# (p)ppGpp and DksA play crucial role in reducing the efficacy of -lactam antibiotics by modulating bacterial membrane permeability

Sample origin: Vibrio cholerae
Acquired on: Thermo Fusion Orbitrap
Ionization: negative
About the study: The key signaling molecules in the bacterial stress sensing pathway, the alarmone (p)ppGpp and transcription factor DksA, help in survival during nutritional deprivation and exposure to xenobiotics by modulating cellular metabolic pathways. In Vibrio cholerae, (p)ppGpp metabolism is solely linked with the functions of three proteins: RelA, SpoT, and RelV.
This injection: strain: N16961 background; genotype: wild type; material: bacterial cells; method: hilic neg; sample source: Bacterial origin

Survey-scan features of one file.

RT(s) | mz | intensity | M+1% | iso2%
379 | 404.105 | 2.9e4 | - | -
379 | 454.977 | 2.3e4 | - | -
379 | 468.888 | 2.2e4 | - | -
379 | 400.007 | 1.7e4 | - | -
379 | 378.981 | 1.4e4 | - | -
379 | 481.989 | 1.2e4 | - | -
379 | 243.039 | 1.0e4 | - | -
379 | 421.006 | 1.0e4 | - | -
379 | 470.885 | 8.8e3 | - | -
379 | 236.957 | 7.4e3 | - | -
379 | 410.028 | 6.3e3 | - | -
379 | 435.983 | 6.3e3 | - | -
379 | 404.916 | 6.2e3 | - | -
379 | 166.975 | 5.6e3 | - | -
379 | 229.083 | 5.4e3 | - | -
379 | 173.082 | 4.8e3 | - | -
381 | 492.932 | 4.7e4 | - | -
381 | 111.009 | 4.1e4 | - | -
381 | 113.035 | 3.6e4 | - | -
381 | 530.888 | 3.0e4 | - | -
381 | 289.033 | 2.6e4 | - | -
381 | 420.022 | 2.6e4 | - | -
381 | 179.056 | 2.6e4 | - | -
381 | 114.020 | 2.1e4 | - | -
381 | 184.986 | 2.1e4 | - | -
381 | 475.131 | 1.9e4 | - | -
381 | 601.139 | 1.8e4 | - | -
381 | 497.984 | 1.7e4 | - | -
381 | 221.067 | 1.6e4 | - | -
381 | 554.307 | 1.1e4 | - | -
381 | 402.011 | 1.1e4 | - | -
381 | 457.978 | 9.7e3 | - | -
381 | 764.798 | 9.5e3 | - | -
381 | 476.958 | 9.3e3 | - | -
381 | 514.914 | 8.8e3 | - | -
381 | 555.954 | 8.3e3 | - | -
381 | 442.017 | 7.9e3 | - | -
381 | 245.033 | 7.5e3 | - | -
381 | 143.035 | 6.6e3 | - | -
381 | 650.847 | 6.3e3 | - | -
381 | 802.754 | 6.3e3 | - | -
381 | 166.023 | 5.2e3 | - | -
381 | 151.040 | 4.9e3 | - | -
381 | 363.048 | 4.6e3 | - | -
381 | 158.127 | 4.6e3 | - | -
382 | 387.115 | 2.5e4 | - | -
382 | 229.023 | 2.3e4 | - | -
382 | 266.071 | 2.3e4 | - | -
382 | 173.009 | 1.8e4 | - | -
382 | 537.063 | 1.7e4 | - | -
382 | 628.866 | 1.7e4 | - | -
382 | 575.019 | 1.6e4 | - | -
382 | 180.088 | 1.5e4 | - | -
382 | 198.017 | 1.2e4 | - | -
382 | 385.066 | 1.2e4 | - | -
382 | 98.974 | 1.2e4 | - | -
382 | 460.028 | 1.2e4 | - | -
382 | 590.910 | 1.1e4 | - | -
382 | 266.979 | 9.7e3 | - | -
382 | 513.019 | 8.9e3 | - | -
382 | 499.107 | 8.5e3 | - | -
382 | 505.989 | 7.0e3 | - | -
382 | 173.093 | 6.9e3 | - | -
382 | 579.966 | 5.7e3 | - | -
382 | 164.021 | 4.7e3 | - | -
384 | 428.857 | 4.1e4 | - | -
384 | 466.812 | 4.0e4 | - | -
384 | 292.924 | 3.4e4 | - | -
384 | 178.973 | 3.2e4 | - | -
384 | 312.026 | 2.7e4 | - | -
384 | 314.906 | 2.7e4 | - | -
384 | 564.789 | 2.3e4 | - | -
384 | 602.746 | 2.1e4 | - | -
384 | 216.929 | 2.0e4 | - | -
384 | 180.931 | 1.7e4 | - | -
384 | 174.947 | 1.6e4 | - | -
384 | 450.838 | 1.5e4 | - | -
384 | 349.982 | 1.4e4 | - | -
384 | 332.878 | 1.2e4 | - | -
384 | 312.869 | 1.1e4 | - | -
384 | 624.728 | 1.1e4 | - | -
384 | 586.772 | 1.1e4 | - | -
384 | 406.791 | 9.3e3 | - | -
384 | 198.918 | 9.0e3 | - | -
384 | 234.901 | 8.9e3 | - | -
384 | 95.025 | 8.4e3 | - | -
384 | 684.748 | 7.9e3 | - | -
384 | 662.766 | 6.7e3 | - | -
384 | 135.971 | 4.9e3 | - | -
386 | 131.082 | 3.3e4 | - | -
386 | 504.768 | 3.0e4 | - | -
386 | 214.892 | 2.4e4 | - | -
386 | 352.862 | 2.2e4 | - | -
386 | 289.116 | 1.9e4 | - | -
386 | 640.701 | 1.8e4 | - | -
386 | 488.794 | 1.6e4 | - | -
386 | 498.161 | 1.3e4 | - | -
386 | 350.825 | 1.0e4 | - | -
386 | 542.724 | 9.1e3 | - | -
386 | 288.825 | 8.5e3 | - | -
386 | 738.678 | 8.0e3 | - | -
386 | 88.004 | 7.1e3 | - | -
386 | 506.766 | 6.7e3 | - | -
386 | 155.071 | 5.4e3 | - | -
386 | 80.917 | 5.3e3 | - | -
386 | 246.950 | 5.2e3 | - | -
386 | 334.851 | 4.6e3 | - | -
388 | 389.168 | 3.3e4 | - | -
388 | 444.766 | 1.8e4 | - | -
388 | 578.701 | 1.6e4 | - | -
388 | 480.724 | 1.3e4 | - | -
388 | 580.699 | 1.1e4 | - | -
388 | 196.945 | 9.3e3 | - | -
388 | 714.634 | 8.1e3 | - | -
388 | 500.727 | 7.8e3 | - | -
388 | 316.864 | 7.7e3 | - | -
388 | 156.925 | 7.0e3 | - | -
388 | 654.631 | 6.7e3 | - | -
388 | 564.725 | 6.6e3 | - | -
388 | 636.660 | 5.8e3 | - | -
388 | 390.817 | 5.7e3 | - | -
388 | 616.657 | 5.6e3 | - | -
389 | 425.081 | 3.4e4 | - | -
389 | 442.768 | 3.2e4 | - | -
389 | 154.928 | 2.0e4 | - | -
389 | 388.838 | 1.9e4 | - | -
389 | 562.727 | 1.2e4 | - | -
389 | 428.791 | 1.1e4 | - | -
389 | 518.698 | 9.9e3 | - | -
389 | 464.750 | 9.4e3 | - | -
389 | 652.633 | 8.1e3 | - | -
389 | 554.656 | 7.3e3 | - | -
389 | 526.750 | 6.9e3 | - | -
389 | 556.654 | 6.3e3 | - | -
389 | 402.750 | 6.2e3 | - | -
389 | 197.921 | 6.1e3 | - | -
389 | 279.233 | 5.9e3 | - | -
389 | 96.009 | 5.7e3 | - | -
389 | 112.999 | 5.3e3 | - | -
389 | 466.747 | 5.2e3 | - | -
391 | 116.928 | 4.4e4 | - | -
391 | 131.991 | 4.3e4 | - | -
391 | 92.928 | 3.8e4 | - | -
391 | 94.925 | 3.2e4 | - | -
391 | 318.131 | 3.1e4 | - | -
391 | 172.899 | 3.1e4 | - | -
391 | 290.861 | 2.3e4 | - | -
391 | 308.833 | 2.1e4 | - | -
391 | 382.765 | 2.1e4 | - | -
391 | 194.906 | 1.9e4 | - | -
391 | 220.971 | 1.8e4 | - | -
391 | 426.794 | 1.6e4 | - | -
391 | 252.039 | 1.6e4 | - | -
391 | 268.879 | 1.5e4 | - | -
391 | 157.013 | 1.3e4 | - | -
391 | 112.896 | 1.1e4 | - | -
391 | 516.701 | 1.1e4 | - | -
391 | 478.745 | 1.1e4 | - | -
391 | 456.698 | 1.1e4 | - | -
391 | 376.945 | 1.0e4 | - | -
391 | 178.072 | 1.0e4 | - | -
391 | 119.947 | 9.9e3 | - | -
391 | 292.859 | 9.2e3 | - | -
391 | 540.745 | 9.1e3 | - | -
391 | 390.901 | 8.1e3 | - | -
391 | 440.724 | 7.5e3 | - | -
391 | 320.765 | 7.1e3 | - | -
391 | 246.832 | 6.6e3 | - | -
391 | 270.877 | 6.5e3 | - | -
391 | 344.809 | 6.4e3 | - | -
391 | 384.763 | 6.4e3 | - | -
391 | 342.812 | 5.8e3 | - | -
391 | 600.683 | 5.2e3 | - | -
391 | 318.767 | 4.9e3 | - | -
391 | 112.897 | 4.7e3 | - | -
391 | 117.928 | 4.7e3 | - | -
393 | 380.768 | 2.4e4 | - | -
393 | 135.921 | 2.2e4 | - | -
393 | 406.810 | 1.8e4 | - | -
393 | 364.794 | 1.5e4 | - | -
393 | 244.835 | 1.1e4 | - | -
393 | 418.724 | 1.0e4 | - | -
393 | 366.856 | 1.0e4 | - | -
393 | 266.817 | 8.8e3 | - | -
393 | 502.724 | 7.8e3 | - | -
393 | 482.721 | 7.0e3 | - | -
393 | 540.680 | 6.4e3 | - | -
393 | 358.721 | 6.3e3 | - | -
393 | 454.700 | 6.2e3 | - | -
393 | 215.033 | 5.7e3 | - | -
393 | 538.683 | 5.7e3 | - | -
393 | 458.695 | 5.2e3 | - | -
393 | 155.010 | 4.6e3 | - | -
395 | 130.957 | 1.6e4 | - | -
395 | 412.883 | 1.5e4 | - | -
395 | 390.836 | 1.0e4 | - | -
395 | 464.768 | 8.5e3 | - | -
395 | 268.814 | 7.9e3 | - | -
395 | 162.940 | 7.9e3 | - | -
395 | 276.950 | 7.4e3 | - | -
